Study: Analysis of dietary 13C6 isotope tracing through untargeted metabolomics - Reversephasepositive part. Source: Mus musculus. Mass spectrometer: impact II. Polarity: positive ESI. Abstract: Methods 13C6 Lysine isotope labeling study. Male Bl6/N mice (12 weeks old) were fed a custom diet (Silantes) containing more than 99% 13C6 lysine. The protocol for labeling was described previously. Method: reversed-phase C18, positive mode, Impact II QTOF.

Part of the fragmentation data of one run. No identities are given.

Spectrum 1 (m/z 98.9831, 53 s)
98.9839 -> 100
80.9731 -> 92
62.9630 -> 50
46.9677 -> 8
73.0295 -> 3

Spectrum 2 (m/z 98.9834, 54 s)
98.9838 -> 100
80.9736 -> 82
62.9626 -> 53
84.0446 -> 4

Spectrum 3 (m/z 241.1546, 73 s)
241.1546 -> 100
141.9597 -> 14
58.0647 -> 13
197.9038 -> 8
95.0239 -> 7
112.0486 -> 7
113.0326 -> 5
162.8968 -> 5

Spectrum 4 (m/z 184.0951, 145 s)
97.9687 -> 100
56.9421 -> 60
55.9342 -> 38
100.9321 -> 18
141.9585 -> 18
113.9641 -> 14
72.9365 -> 13
118.9423 -> 12
126.9676 -> 11
117.9361 -> 10
145.9290 -> 10
127.9746 -> 10
116.9728 -> 9
128.9380 -> 7
163.9411 -> 7
57.9348 -> 6
71.9293 -> 6
99.9676 -> 6
58.9432 -> 5
144.9235 -> 5
101.9395 -> 5
114.9722 -> 5

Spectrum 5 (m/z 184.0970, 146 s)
97.9687 -> 100
56.9421 -> 55
55.9342 -> 29
72.9372 -> 19
141.9583 -> 16
127.9740 -> 12
113.9635 -> 12
100.9318 -> 11
57.9349 -> 9
99.9700 -> 8
116.9722 -> 7
101.9404 -> 7
124.9672 -> 6
71.9299 -> 6
145.9288 -> 6
163.9407 -> 5
89.9389 -> 5
117.9791 -> 5
128.9386 -> 5
96.9712 -> 5
98.9700 -> 5
74.9529 -> 4

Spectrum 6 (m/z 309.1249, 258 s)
309.1263 -> 100
84.0445 -> 10
160.0408 -> 10
71.9894 -> 7
261.1045 -> 6
102.0379 -> 6
221.1109 -> 6
177.0320 -> 5
88.0218 -> 5

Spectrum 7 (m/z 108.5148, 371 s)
88.0041 -> 100
87.0038 -> 85
77.9983 -> 69
57.9344 -> 64
78.9987 -> 46
97.0092 -> 40
55.9337 -> 36
81.9373 -> 30
82.9966 -> 29
72.9366 -> 29
83.9967 -> 27
97.9998 -> 17
77.0011 -> 16
68.9933 -> 16
96.0094 -> 14
93.0022 -> 12
86.0059 -> 11
99.9467 -> 11
89.0021 -> 9
65.9925 -> 8
79.9965 -> 8
98.9621 -> 7

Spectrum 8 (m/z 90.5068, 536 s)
57.9345 -> 100
59.9300 -> 42
88.0046 -> 38
78.9989 -> 12
84.9454 -> 11
84.9925 -> 8
89.0017 -> 8
54.9380 -> 6
79.9971 -> 6
70.9901 -> 5

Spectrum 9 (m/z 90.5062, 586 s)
57.9344 -> 100
59.9297 -> 44
88.0037 -> 26
78.9986 -> 20
89.0030 -> 9
74.9979 -> 8
61.9261 -> 5

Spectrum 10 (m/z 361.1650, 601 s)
163.0753 -> 100
105.0331 -> 84
211.0261 -> 21
140.9948 -> 16
150.9797 -> 13
164.0789 -> 13
164.9953 -> 12
185.0110 -> 12
223.0253 -> 12
154.9995 -> 10
361.1673 -> 10
225.0415 -> 9
152.9961 -> 9
341.2122 -> 9
130.9996 -> 9
152.9763 -> 9
170.9962 -> 9
213.0200 -> 8
263.0568 -> 8
163.9875 -> 7
122.9734 -> 7
176.9937 -> 7

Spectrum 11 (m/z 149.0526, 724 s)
105.0328 -> 100
64.9267 -> 90
133.9580 -> 47
123.9639 -> 39
77.0379 -> 38
105.9529 -> 33
62.9300 -> 7
106.0359 -> 6

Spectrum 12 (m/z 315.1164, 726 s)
149.0594 -> 100
105.0332 -> 73
77.0388 -> 18
150.0619 -> 11
91.0548 -> 10
312.3516 -> 5
154.0299 -> 4

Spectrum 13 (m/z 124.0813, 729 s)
42.0335 -> 100
83.0602 -> 19
62.9289 -> 9
64.9272 -> 7

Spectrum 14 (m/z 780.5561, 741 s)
184.0726 -> 100
780.5585 -> 13
146.9822 -> 8
185.0749 -> 7
124.9983 -> 6
86.0979 -> 3

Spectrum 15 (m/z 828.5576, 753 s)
146.9813 -> 100
828.5525 -> 95
184.0727 -> 76
645.4863 -> 47
86.0963 -> 39
769.4788 -> 16
646.4880 -> 14
647.4995 -> 13
623.5006 -> 11
770.4790 -> 11
624.5048 -> 4
71.0726 -> 4
185.0785 -> 3
625.5157 -> 3

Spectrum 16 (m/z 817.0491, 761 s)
184.0729 -> 100
146.9814 -> 34
806.5704 -> 16
86.0968 -> 16
804.5535 -> 10
645.4840 -> 7
805.5597 -> 7
808.5804 -> 6
807.5742 -> 6
185.0774 -> 5
124.9996 -> 5
621.4865 -> 3
646.4885 -> 3

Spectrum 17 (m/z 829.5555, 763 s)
184.0731 -> 100
146.9815 -> 76
645.4876 -> 36
829.5558 -> 34
86.0959 -> 27
646.4886 -> 17
647.4955 -> 10
623.5056 -> 10
769.4818 -> 9
770.4817 -> 5
648.4985 -> 4
804.5586 -> 4
806.5753 -> 4
95.0855 -> 4
131.0849 -> 4
624.5123 -> 4
185.0774 -> 3
624.4828 -> 3
119.0862 -> 3
805.5630 -> 3
671.5043 -> 3

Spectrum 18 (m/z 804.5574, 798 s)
184.0730 -> 100
146.9810 -> 14
804.5526 -> 14
86.0962 -> 6
621.4861 -> 6
124.9989 -> 3

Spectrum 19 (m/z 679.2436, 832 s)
365.1360 -> 100
337.1044 -> 47
366.1392 -> 15
338.1094 -> 6

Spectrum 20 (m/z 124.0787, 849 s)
42.0335 -> 100
122.0964 -> 18
83.0594 -> 12
78.0342 -> 8

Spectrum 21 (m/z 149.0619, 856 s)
64.9269 -> 100
105.0332 -> 85
133.9595 -> 61
123.9632 -> 39
105.9533 -> 32
149.0586 -> 31
77.0387 -> 30
121.9661 -> 5

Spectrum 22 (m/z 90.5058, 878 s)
57.9346 -> 100
59.9299 -> 55
88.0038 -> 26
78.9990 -> 19
89.0022 -> 9
65.9922 -> 9
61.9278 -> 8
83.9960 -> 6
83.9378 -> 6
80.9408 -> 6
74.9370 -> 5
69.9936 -> 5
84.9439 -> 5
79.9958 -> 4
60.9296 -> 4

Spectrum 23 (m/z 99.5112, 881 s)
88.0038 -> 100
57.9345 -> 84
78.9988 -> 58
97.0089 -> 48
83.9965 -> 41
89.0018 -> 41
79.0174 -> 31
56.9646 -> 30
98.0000 -> 29
59.9299 -> 29
79.9967 -> 28
70.0125 -> 23
74.9373 -> 18
93.0017 -> 17
76.9325 -> 14
88.0219 -> 13
84.9937 -> 12
61.0066 -> 9
84.9448 -> 8
80.9949 -> 7
97.9521 -> 5
42.0335 -> 5

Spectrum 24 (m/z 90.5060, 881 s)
57.9344 -> 100
59.9298 -> 28
88.0041 -> 24
78.9986 -> 11
83.9971 -> 7
84.9447 -> 6
74.9369 -> 5
89.0013 -> 5
65.9923 -> 3
74.9967 -> 3

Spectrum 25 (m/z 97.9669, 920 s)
87.0038 -> 100
72.9368 -> 99
77.9983 -> 95
55.9338 -> 76
82.9961 -> 34
56.9416 -> 33
81.9362 -> 27
96.0092 -> 27
78.9988 -> 17
57.9347 -> 16
71.9289 -> 15
88.0041 -> 14
59.9299 -> 13
68.9932 -> 11
70.9415 -> 9
89.0020 -> 9
95.9534 -> 8
93.0008 -> 8
42.0337 -> 7
72.0285 -> 7
86.0053 -> 6
79.9958 -> 6

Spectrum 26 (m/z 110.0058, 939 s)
87.0037 -> 100
77.9985 -> 67
55.9341 -> 37
82.9962 -> 28
81.9370 -> 23
72.9368 -> 23
96.0089 -> 17
99.9474 -> 14
57.9345 -> 14
68.9933 -> 13
88.0044 -> 13
78.9985 -> 9
89.0015 -> 9
97.0084 -> 8
97.9996 -> 7
86.0061 -> 6
77.0010 -> 5
83.9967 -> 5
59.9298 -> 5
79.9962 -> 4
70.9401 -> 3

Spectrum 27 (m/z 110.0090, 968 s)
87.0039 -> 100
77.9984 -> 63
55.9342 -> 36
82.9965 -> 26
81.9367 -> 22
78.9989 -> 20
88.0033 -> 19
96.0081 -> 17
68.9929 -> 17
99.9472 -> 16
57.9345 -> 16
72.9371 -> 15
89.0019 -> 8
97.0070 -> 8
86.0044 -> 5
98.0023 -> 5
70.9408 -> 4
84.9946 -> 4
59.9293 -> 4
93.0016 -> 4
77.0011 -> 4
70.9905 -> 3
